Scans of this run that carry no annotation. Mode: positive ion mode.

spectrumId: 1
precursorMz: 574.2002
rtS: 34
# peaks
127.037=22
136.061=100
145.049=11
157.050=19
175.059=85
229.069=13
277.091=17
397.070=9
412.144=18
574.197=16

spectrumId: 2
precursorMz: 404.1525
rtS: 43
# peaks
140.068=5
241.105=4
242.096=7
287.107=15
333.114=5
404.154=100

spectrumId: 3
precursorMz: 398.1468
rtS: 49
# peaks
97.065=16
115.073=41
129.039=7
190.089=9
218.084=7
219.066=100
220.067=7
221.069=5
234.036=9
236.094=21

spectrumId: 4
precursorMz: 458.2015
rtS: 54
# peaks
97.026=6
103.037=8
121.064=100
122.066=8
127.037=29
145.048=8
152.105=58
153.107=6
396.202=20
458.201=47

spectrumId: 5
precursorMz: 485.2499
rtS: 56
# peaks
146.059=16
159.090=4
188.069=100
189.072=12
205.097=20
303.140=6

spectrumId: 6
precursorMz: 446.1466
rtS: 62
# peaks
103.053=8
131.049=100
132.049=12
163.073=36

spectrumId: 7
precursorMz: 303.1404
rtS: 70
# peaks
301.123=19
303.140=100

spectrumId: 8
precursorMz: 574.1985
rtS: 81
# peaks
136.060=100
137.062=6
175.058=13
412.145=18
574.195=5

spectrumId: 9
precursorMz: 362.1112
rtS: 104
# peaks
98.975=6
103.053=15
110.974=10
131.048=100
132.051=11
163.075=22
189.004=5
201.005=16
219.017=30
237.028=30

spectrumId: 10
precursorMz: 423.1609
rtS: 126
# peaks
121.063=6
145.028=4
177.051=20
423.162=100

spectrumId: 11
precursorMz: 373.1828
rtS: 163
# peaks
201.038=7
203.050=31
373.183=100

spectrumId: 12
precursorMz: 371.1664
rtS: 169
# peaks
175.040=5
371.166=100

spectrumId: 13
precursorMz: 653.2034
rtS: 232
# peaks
103.040=9
127.038=12
185.039=10
393.152=42
473.130=9
591.205=22
593.220=31
594.222=9
595.197=10
653.205=100

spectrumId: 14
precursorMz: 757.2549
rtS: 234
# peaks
109.027=8
127.037=32
131.048=100
132.052=10
145.048=16
150.090=11
163.074=76
164.077=11
253.083=14
271.089=12

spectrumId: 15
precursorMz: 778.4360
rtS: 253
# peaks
127.039=2
147.041=3
309.188=2
331.080=3
351.211=2
577.291=2
733.419=3
750.455=2
761.411=4
778.436=100

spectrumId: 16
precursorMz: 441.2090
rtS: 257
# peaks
127.037=8
185.041=5
203.051=7
289.088=100
290.091=12
397.182=7
439.230=6
441.209=26

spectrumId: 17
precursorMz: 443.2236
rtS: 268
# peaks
281.171=15
282.172=4
441.244=100
443.224=16

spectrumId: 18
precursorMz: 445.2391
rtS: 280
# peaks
86.095=4
281.174=3
317.122=6
443.223=24
445.240=100

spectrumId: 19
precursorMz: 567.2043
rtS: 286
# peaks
127.034=4
312.061=5
318.097=18
332.054=19
345.095=100
346.099=9
347.075=79
348.078=9
523.211=6
567.202=5

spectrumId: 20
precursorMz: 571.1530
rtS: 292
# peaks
177.051=6
312.060=5
330.073=8
332.051=18
345.096=100
346.097=27
347.075=75
348.078=17
349.075=5
359.108=7

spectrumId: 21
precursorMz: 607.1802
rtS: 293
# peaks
153.016=20
177.056=12
178.054=5
301.069=100
302.073=12
303.085=73
326.140=6
345.096=26
463.123=8
469.071=8

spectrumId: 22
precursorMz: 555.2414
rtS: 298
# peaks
155.066=6
245.062=16
289.052=22
317.120=9
359.130=32
403.121=100
404.124=16
511.250=10
537.231=8
555.241=60

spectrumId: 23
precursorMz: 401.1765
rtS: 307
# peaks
98.974=4
219.015=5
227.051=3
315.177=9
331.139=4
349.151=8
350.153=4
357.189=23
358.186=3
401.178=100

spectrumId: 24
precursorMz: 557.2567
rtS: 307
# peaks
289.049=13
403.117=18
471.258=14
495.255=19
513.268=51
514.266=21
539.244=32
540.252=12
555.245=10
557.256=100

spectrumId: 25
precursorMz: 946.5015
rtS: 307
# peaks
345.094=5
419.134=5
523.217=10
557.250=6
567.203=100
567.273=12
568.209=26
569.220=20
570.222=6
946.499=81

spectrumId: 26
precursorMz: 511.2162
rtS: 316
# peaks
245.063=13
263.160=10
287.036=45
289.051=100
290.054=15
423.157=9
465.245=41
467.225=17
509.234=41
511.215=50

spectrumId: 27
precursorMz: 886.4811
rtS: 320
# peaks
345.097=2
509.238=2
865.514=2
886.481=100

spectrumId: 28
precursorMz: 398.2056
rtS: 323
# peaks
327.085=23
342.108=14
345.098=9
358.065=4
370.105=5
373.090=100
387.108=12
388.117=7

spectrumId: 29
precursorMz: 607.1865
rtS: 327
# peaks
185.057=15
301.070=27
303.085=21
329.081=11
345.096=100
346.096=13
389.083=11
395.108=10
404.111=13
419.135=58

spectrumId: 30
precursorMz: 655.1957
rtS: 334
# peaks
119.048=9
137.059=10
147.042=7
151.075=12
179.068=14
205.083=4
297.054=100
298.057=16
299.051=58
300.052=6

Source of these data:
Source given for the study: food metagenome
Mass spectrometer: maXis
Preparation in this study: Standard ethanol extraction of food; C18 reversed-phase UHPLC, Bruker maXis Impact QTOF, positive polarity LC-MS/MS.
Run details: extract: ethanol; method: C18 UHPLC, positive mode, maXis Impact; material: Orange_peel
Data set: GFOP - Food - plate26 fruit/veg mixed
Keywords: GFOP, food, fruit, mixed foods
